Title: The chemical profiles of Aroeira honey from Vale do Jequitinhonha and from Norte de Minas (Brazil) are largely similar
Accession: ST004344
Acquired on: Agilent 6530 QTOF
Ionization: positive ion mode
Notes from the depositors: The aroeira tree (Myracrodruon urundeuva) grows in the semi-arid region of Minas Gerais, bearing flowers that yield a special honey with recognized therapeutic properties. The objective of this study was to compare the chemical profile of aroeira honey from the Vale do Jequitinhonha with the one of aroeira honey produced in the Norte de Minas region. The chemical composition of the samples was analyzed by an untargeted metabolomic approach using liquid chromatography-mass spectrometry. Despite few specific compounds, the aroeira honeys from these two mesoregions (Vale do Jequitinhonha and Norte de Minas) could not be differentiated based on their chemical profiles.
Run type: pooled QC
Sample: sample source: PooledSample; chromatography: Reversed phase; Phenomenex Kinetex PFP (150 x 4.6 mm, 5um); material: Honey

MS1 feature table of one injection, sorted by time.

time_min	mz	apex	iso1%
2.50	175.040	1.6e3	-
2.50	103.039	1.6e3	-
2.50	333.094	1.5e3	-
2.50	344.089	1.5e3	-
2.50	113.071	1.4e3	-
2.50	198.095	1.4e3	-
2.50	775.246	1.3e3	-
2.50	148.051	1.1e3	-
2.50	132.103	1.1e3	-
2.51	559.167	4.0e3	32
2.51	121.029	3.4e3	-
2.51	901.282	3.2e3	43
2.51	113.024	2.6e3	-
2.51	187.061	2.4e3	-
2.51	117.055	2.2e3	-
2.51	565.177	2.2e3	-
2.51	1063.335	2.1e3	44
2.51	120.066	1.9e3	-
2.51	421.137	1.7e3	-
2.51	797.233	1.5e3	-
2.51	891.297	1.3e3	-
2.51	492.142	1.2e3	-
2.51	262.128	1.2e3	-
2.51	196.065	1.1e3	-
2.51	631.216	1.1e3	-
2.51	463.069	1.1e3	-
2.51	387.129	1.0e3	-
2.51	144.066	4.8e3	-
2.51	471.183	4.5e3	-
2.51	630.224	1.7e3	-
2.51	721.219	1.4e3	-
2.51	453.163	1.0e3	-
2.52	276.108	4.7e3	-
2.52	263.577	1.6e3	-
2.52	167.071	1.5e3	-
2.53	666.246	3.4e3	48
2.53	362.154	2.4e3	-
2.54	687.178	4.2e3	36
2.54	653.191	3.1e3	-
2.54	1157.359	2.8e3	65
2.54	158.119	2.2e3	-
2.54	1481.465	1.3e3	73
2.54	674.199	1.3e3	-
2.54	320.141	1.1e3	-
2.55	296.136	2.6e3	-
2.55	264.144	2.0e3	-
2.55	364.094	1.9e3	-
2.55	1319.409	1.9e3	58
2.55	1163.355	1.1e3	86
2.55	1173.356	1.1e3	-
2.56	168.067	2.9e3	-
2.56	300.119	2.0e3	-
2.56	428.175	1.5e3	-
2.56	1172.358	1.3e3	85
2.56	330.111	1.1e3	-
2.56	204.087	4.5e3	-
2.56	996.311	2.7e3	62
2.56	929.282	2.3e3	73
2.56	228.088	1.8e3	-
2.56	1011.318	1.8e3	-
2.56	434.124	1.7e3	-
2.56	444.168	1.6e3	-
2.56	361.079	1.6e3	-
2.56	1253.381	1.5e3	-
2.56	1091.333	1.4e3	81
2.56	596.175	1.3e3	-
2.56	326.129	1.2e3	-
2.56	758.229	1.0e3	-
2.57	185.043	4.6e3	-
2.57	274.077	3.6e3	-
2.57	522.205	3.5e3	-
2.57	397.045	3.3e3	-
2.57	232.124	3.1e3	-
2.57	210.077	2.8e3	-
2.57	114.056	2.3e3	-
2.57	606.186	2.3e3	-
2.57	338.155	1.9e3	-
2.57	307.011	1.7e3	-
2.57	289.054	1.7e3	-
2.57	530.155	1.6e3	-
2.57	316.112	1.5e3	-
2.57	412.181	1.5e3	-
2.57	133.050	1.5e3	-
2.57	1015.307	1.4e3	-
2.57	282.113	1.4e3	-
2.57	254.077	1.4e3	-
2.57	304.103	1.4e3	-
2.57	143.029	1.3e3	-
2.57	124.998	1.3e3	-
2.57	124.042	1.2e3	-
2.57	1018.296	1.2e3	-
2.57	775.218	1.2e3	99
2.58	938.286	4.5e3	67
2.58	379.122	3.9e3	-
2.58	129.067	3.7e3	-
2.58	686.204	3.4e3	57
2.58	232.121	3.2e3	-
2.58	848.255	3.1e3	54
2.58	420.164	2.9e3	-
2.58	1019.314	2.9e3	77
